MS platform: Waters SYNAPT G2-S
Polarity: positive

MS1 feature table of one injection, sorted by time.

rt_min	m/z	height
2.41	352.113	9.6e2
2.41	236.101	8.9e2
2.41	202.114	5.2e2
2.41	278.855	4.5e2
2.43	113.964	4.7e2
2.45	284.132	8.2e2
2.47	305.111	1.6e3
2.47	260.143	1.1e3
2.47	457.192	7.5e2
2.48	456.234	1.1e3
2.48	273.085	9.1e2
2.48	418.172	7.1e2
2.48	235.109	6.2e2
2.48	141.103	5.9e2
2.48	367.232	5.6e2
2.48	388.177	5.1e2
2.48	269.161	4.7e2
2.50	253.118	8.9e3
2.50	275.100	4.4e3
2.50	189.123	3.4e3
2.50	389.239	2.5e3
2.50	345.250	2.4e3
2.50	332.181	1.3e3
2.50	435.208	1.2e3
2.50	233.088	9.2e2
2.50	158.093	4.7e2
2.52	211.105	4.7e3
2.52	403.229	2.1e3
2.52	354.164	7.4e2
2.52	257.148	5.9e2
2.52	333.184	5.1e2
2.53	294.145	1.5e3
2.53	326.182	1.3e3
2.53	199.145	8.7e2
2.53	354.213	7.0e2
2.53	339.161	5.7e2
2.55	441.209	1.6e3
2.55	251.103	1.3e3
2.55	171.150	1.1e3
2.55	194.118	5.0e2
2.57	336.228	2.2e3
2.57	314.219	5.4e2
2.57	485.179	4.5e2
2.59	239.137	5.4e3
2.59	297.108	4.9e3
2.59	319.090	3.1e3
2.59	463.196	5.7e2
2.60	375.239	4.1e3
2.60	350.133	6.1e2
2.62	333.106	2.1e3
2.62	195.076	1.5e3
2.62	311.124	1.2e3
2.62	213.087	5.3e2
2.64	293.113	5.7e3
2.64	228.171	4.6e3
2.64	235.069	2.0e3
2.64	582.273	2.0e3
2.64	140.069	8.3e2
2.64	402.245	6.7e2
2.65	211.145	1.4e3
2.65	248.102	8.5e2
2.65	130.087	5.8e2
2.69	254.010	1.7e3
2.69	351.128	1.5e3
2.69	268.128	6.5e2
2.71	209.092	7.3e2
2.73	192.066	2.2e3
2.73	231.074	8.8e2
2.73	334.161	7.6e2
2.73	600.284	7.2e2
2.73	456.199	6.8e2
2.73	255.098	5.5e2
2.73	174.055	5.0e2
2.73	150.058	5.0e2
2.75	295.165	2.0e3
2.75	146.060	1.9e3
2.75	439.266	1.3e3
2.77	348.176	1.4e3
2.77	356.143	1.4e3
2.77	294.106	1.1e3
2.77	507.226	5.0e2
2.77	120.111	4.7e2
2.79	370.159	6.7e2
2.79	583.275	5.8e2
2.80	273.132	1.1e3
2.82	304.150	6.5e2
2.82	423.197	5.0e2
2.82	314.110	4.8e2
2.84	389.249	8.0e2
2.85	326.132	2.1e3
2.85	388.135	1.5e3
2.85	148.061	1.0e3
2.87	410.116	4.8e3
2.87	530.065	9.0e2
2.87	457.187	5.1e2
2.89	172.589	8.2e2
2.89	220.127	5.4e2
2.89	432.098	5.3e2
2.89	223.107	4.7e2
2.91	318.165	1.1e3
